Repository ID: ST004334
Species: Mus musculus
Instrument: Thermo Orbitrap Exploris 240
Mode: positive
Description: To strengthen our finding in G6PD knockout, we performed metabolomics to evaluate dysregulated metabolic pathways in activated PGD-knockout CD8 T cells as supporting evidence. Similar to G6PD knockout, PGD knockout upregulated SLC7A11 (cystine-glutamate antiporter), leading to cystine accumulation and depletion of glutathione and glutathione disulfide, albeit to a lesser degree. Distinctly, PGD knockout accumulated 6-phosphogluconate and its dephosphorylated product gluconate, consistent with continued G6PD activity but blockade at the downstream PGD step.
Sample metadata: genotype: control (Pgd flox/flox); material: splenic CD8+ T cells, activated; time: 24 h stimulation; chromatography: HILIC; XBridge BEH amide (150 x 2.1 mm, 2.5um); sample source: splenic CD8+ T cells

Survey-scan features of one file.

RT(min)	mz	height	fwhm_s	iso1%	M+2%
1.07	436.342	6.6e4	22	-	-
1.20	195.119	9.7e4	9	-	-
1.49	144.982	6.2e5	38	-	-
1.57	227.659	1.1e5	7	-	-
1.57	227.656	5.2e4	10	-	-
1.79	371.352	2.5e5	7	-	-
1.81	389.362	1.4e5	5	-	-
1.81	388.378	7.3e4	6	-	-
1.83	491.292	1.5e5	8	27	-
1.83	536.350	8.6e4	8	31	-
1.83	514.376	4.6e4	12	-	-
1.83	195.117	4.3e4	29	-	-
1.83	684.450	4.0e4	6	-	-
1.85	520.355	4.4e5	9	33	5
1.85	486.346	3.2e5	8	22	-
1.85	217.104	5.7e4	40	-	-
1.85	458.314	3.7e4	6	-	-
1.87	566.303	4.0e5	5	24	-
1.87	508.318	8.8e4	5	-	-
1.87	475.297	8.4e4	9	-	-
1.87	583.330	8.1e4	5	-	-
1.87	144.138	6.7e4	13	-	-
1.87	268.211	6.0e4	20	-	-
1.87	389.257	5.2e4	31	-	-
1.87	538.272	4.8e4	4	-	-
1.87	431.330	4.7e4	10	-	-
1.87	594.335	4.5e4	6	-	-
1.87	228.207	4.4e4	19	-	-
1.87	548.387	3.7e4	11	-	-
1.87	659.492	3.6e4	8	-	-
1.87	304.175	3.6e4	19	-	-
1.89	202.078	6.5e5	29	-	-
1.89	136.112	6.5e5	23	-	-
1.89	576.382	6.4e5	10	35	7
1.89	492.324	5.9e5	7	29	5
1.89	633.476	5.7e5	10	39	9
1.89	604.413	5.4e5	10	36	7
1.89	601.413	3.5e5	10	36	71
1.89	605.444	3.2e5	7	34	6
1.89	677.502	2.8e5	10	45	-
1.89	618.440	2.6e5	10	36	-
1.89	509.279	2.4e5	8	36	-
1.89	602.397	1.4e5	10	-	-
1.89	186.168	1.3e5	19	-	-
1.89	345.231	1.2e5	36	16	-
1.89	440.268	1.2e5	7	28	-
1.89	625.413	1.1e5	10	42	-
1.89	432.280	1.0e5	41	21	-
1.89	644.454	9.3e4	7	39	74
1.89	135.102	8.5e4	12	-	-
1.89	716.513	8.4e4	7	51	-
1.89	621.439	8.3e4	7	-	-
1.89	257.178	7.5e4	13	-	-
1.89	698.503	6.5e4	8	50	-
1.89	223.191	6.0e4	20	-	-
1.89	674.503	5.9e4	8	-	-
1.89	662.465	5.7e4	8	43	-
1.89	670.471	5.5e4	8	49	-
1.89	207.159	5.3e4	14	-	-
1.89	160.133	5.0e4	20	-	-
1.89	525.253	4.1e4	8	-	-
1.89	629.443	3.7e4	8	-	-
1.90	643.424	7.4e5	10	39	-
1.90	618.392	5.1e5	10	40	5
1.90	590.408	3.5e5	7	35	7
1.90	649.471	2.7e5	7	39	9
1.90	487.297	2.4e5	7	35	-
1.90	599.397	2.0e5	10	37	-
1.90	577.413	1.8e5	7	37	-
1.90	688.482	1.7e5	7	41	-
1.90	574.366	1.7e5	10	38	-
1.90	645.440	1.5e5	10	46	-
1.90	484.331	1.2e5	7	20	-
1.90	227.659	8.3e4	8	-	-
1.90	610.333	8.1e4	8	39	-
1.90	272.138	7.4e4	43	-	-
1.90	238.228	6.2e4	19	-	-
1.90	133.090	5.9e4	10	-	-
1.90	597.382	5.2e4	8	-	-
1.90	668.456	4.6e4	7	-	-
1.90	642.439	4.5e4	7	42	-
1.90	617.408	4.5e4	8	-	-
1.90	386.272	4.4e4	8	-	-
1.90	438.379	4.1e4	19	-	-
1.90	990.615	4.0e4	5	-	-
1.90	229.191	3.9e4	17	-	-
1.90	147.091	3.8e4	16	-	-
1.90	197.157	3.7e4	16	-	-
1.92	358.241	2.2e5	8	21	-
1.92	211.199	1.4e5	19	-	-
1.92	212.149	1.0e5	12	-	-
1.92	189.058	7.0e4	10	-	-
1.92	417.314	5.6e4	10	-	-
1.92	183.168	5.5e4	19	-	-
1.92	309.160	4.2e4	6	-	-
1.92	386.363	3.8e4	8	-	-
1.92	670.416	3.6e4	4	-	-
1.92	124.087	3.6e4	56	-	-
1.94	330.210	2.3e5	8	18	-
1.94	489.357	6.0e4	9	-	-
1.94	604.273	5.3e4	5	-	-
1.94	632.267	5.1e4	5	-	-
1.94	532.396	5.0e4	6	-	-
1.94	332.070	4.6e4	11	-	-
1.94	408.368	4.3e4	15	-	-
1.94	587.209	4.2e4	4	-	-
1.95	388.254	2.7e5	41	-	-
1.95	301.205	1.9e5	37	11	-
1.95	317.151	7.1e4	8	-	-
1.95	316.194	6.7e4	8	-	-
1.95	403.299	5.8e4	10	-	-
1.95	672.343	4.2e4	6	-	-
1.95	476.307	4.0e4	40	-	-
1.97	884.544	1.4e5	6	56	-
1.97	886.559	1.3e5	6	60	-
1.97	629.300	8.8e4	7	34	-
1.97	452.394	4.6e4	20	-	-
1.97	424.363	4.0e4	15	-	-
1.97	661.380	3.8e4	7	-	-
1.99	888.575	1.0e5	6	52	-
1.99	838.560	9.2e4	5	60	-
1.99	862.560	7.8e4	6	51	-
1.99	860.544	6.0e4	6	-	-
1.99	890.590	5.5e4	6	41	-
1.99	864.575	5.1e4	5	-	-
1.99	468.389	4.5e4	17	-	-
1.99	836.544	4.2e4	5	-	-
1.99	866.590	4.1e4	5	-	-
2.03	164.070	4.6e4	8	-	-
2.05	797.581	3.8e4	7	-	-
2.07	201.159	1.8e5	20	-	-
2.07	813.575	9.1e4	5	-	-
2.07	837.575	6.4e4	5	-	-
2.07	839.591	5.7e4	5	-	-
2.07	841.606	5.2e4	7	-	-
2.07	251.223	5.1e4	19	-	-
2.07	811.560	5.0e4	5	-	-
2.10	594.452	5.4e4	6	-	-
2.10	400.121	5.4e4	5	-	-
2.10	377.045	4.4e4	5	-	-
2.12	507.438	4.6e5	7	27	-
2.12	493.422	7.3e4	7	-	-
2.14	132.102	6.9e5	8	-	-
2.14	144.982	4.4e5	8	-	-
2.17	502.211	7.6e4	5	-	-
2.17	863.347	4.1e4	8	45	-
2.19	136.112	5.8e5	5	-	-
2.19	202.078	5.7e5	10	-	-
2.19	196.154	5.0e5	12	-	-
2.19	309.127	1.9e5	6	16	-
2.19	788.544	7.2e4	9	57	-
2.19	438.298	7.1e4	5	-	-
2.19	816.575	4.7e4	6	47	-
2.21	766.560	5.0e5	13	47	30
2.21	542.243	4.2e5	6	27	-
2.21	324.217	3.9e5	6	-	-
2.21	557.279	2.1e5	5	31	-
2.21	577.519	1.9e5	6	41	21
2.21	794.591	1.7e5	7	48	29
2.21	629.300	1.4e5	6	38	-
2.21	583.295	1.2e5	5	-	-
2.21	715.354	1.0e5	8	33	-
2.21	506.172	8.0e4	5	-	-
2.21	771.516	7.6e4	8	45	-
2.21	792.576	6.7e4	7	48	-
2.21	428.410	5.2e4	5	-	-
2.21	764.544	4.2e4	5	-	-
2.21	584.243	4.0e4	5	-	-
2.23	358.278	7.4e5	5	17	3
2.23	370.278	2.2e5	7	23	21
2.24	451.376	3.4e5	5	-	-
2.24	568.457	1.1e5	5	-	-
2.24	356.262	3.7e4	4	-	-
2.26	540.426	3.0e5	4	32	-
2.26	683.269	2.3e5	5	37	-
2.26	465.391	7.3e4	4	-	-
2.26	673.326	7.2e4	5	-	-
2.26	647.197	6.1e4	5	-	-
2.26	386.363	5.1e4	4	-	-
2.26	342.246	4.1e4	4	-	-
2.26	368.262	3.7e4	4	-	-
2.28	386.272	1.0e5	4	-	-
2.28	420.217	6.7e4	5	-	-
2.28	965.298	6.7e4	5	92	66
2.28	364.231	4.6e4	4	-	-
2.29	878.284	7.0e5	6	78	56
2.29	149.023	4.5e5	4	-	-
2.29	998.290	4.0e5	8	77	-
2.29	952.303	3.9e5	6	84	67
2.29	302.215	3.5e5	5	-	-
2.29	737.357	2.9e5	5	-	-
2.29	184.060	2.8e5	5	-	-
2.29	707.106	1.9e5	7	41	-
2.29	735.342	1.7e5	7	31	-
2.29	709.327	1.7e5	6	-	-
2.29	732.341	1.7e5	4	-	-
2.29	189.057	1.3e5	10	-	-
2.29	891.279	1.3e5	5	71	51
2.29	701.356	8.8e4	5	-	-
2.29	656.297	6.9e4	4	-	-
